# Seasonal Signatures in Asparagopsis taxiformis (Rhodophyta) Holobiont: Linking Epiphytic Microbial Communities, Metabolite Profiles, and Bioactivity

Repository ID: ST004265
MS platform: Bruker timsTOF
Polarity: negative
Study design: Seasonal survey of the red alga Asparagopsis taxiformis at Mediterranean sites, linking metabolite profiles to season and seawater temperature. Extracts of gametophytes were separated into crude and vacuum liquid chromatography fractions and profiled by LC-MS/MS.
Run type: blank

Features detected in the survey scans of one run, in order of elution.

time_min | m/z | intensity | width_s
4.18 | 606.7789 | 1.3e3 | 7
4.24 | 425.8440 | 1.4e3 | 4
4.25 | 116.9506 | 1.6e3 | 7
4.25 | 381.8684 | 1.3e3 | 15
4.25 | 201.0258 | 1.3e3 | 13
4.27 | 436.8378 | 1.2e3 | 16
4.29 | 344.8533 | 1.3e3 | 16
4.29 | 475.8181 | 1.2e3 | 15
4.30 | 370.8733 | 1.1e3 | 8
4.36 | 182.9888 | 1.2e3 | 7
4.37 | 447.8340 | 1.6e3 | 43
4.39 | 300.8972 | 1.4e3 | 36
4.48 | 246.9305 | 1.6e3 | 69
4.51 | 330.8746 | 1.2e3 | 8
4.63 | 606.7799 | 1.6e3 | 47
4.63 | 520.8137 | 1.6e3 | 33
4.63 | 422.8373 | 1.3e3 | 9
4.66 | 540.8110 | 1.4e3 | 7
4.77 | 372.8619 | 1.6e3 | 49
4.79 | 300.8987 | 1.2e3 | 11
4.85 | 523.8197 | 1.3e3 | 8
4.92 | 410.8246 | 1.2e3 | 21
4.96 | 556.8040 | 1.5e3 | 34
4.97 | 118.9516 | 1.1e3 | 7
4.99 | 458.8288 | 1.5e3 | 39
5.01 | 246.9424 | 1.6e3 | 67
5.08 | 184.9682 | 1.5e3 | 35
5.13 | 134.9735 | 1.1e3 | 6
5.27 | 391.9313 | 1.4e3 | 15
5.27 | 464.9103 | 1.4e3 | 16
5.30 | 578.9517 | 1.4e3 | 14
5.33 | 456.9249 | 1.6e3 | 18
5.33 | 411.9281 | 1.4e3 | 14
5.53 | 545.0963 | 1.6e3 | 9
5.53 | 114.9344 | 1.3e3 | 19
5.64 | 410.8257 | 1.6e3 | 50
5.64 | 262.9079 | 1.6e3 | 41
5.69 | 450.8216 | 1.5e3 | 10
5.72 | 414.8511 | 1.6e3 | 19
5.76 | 528.8046 | 1.5e3 | 28
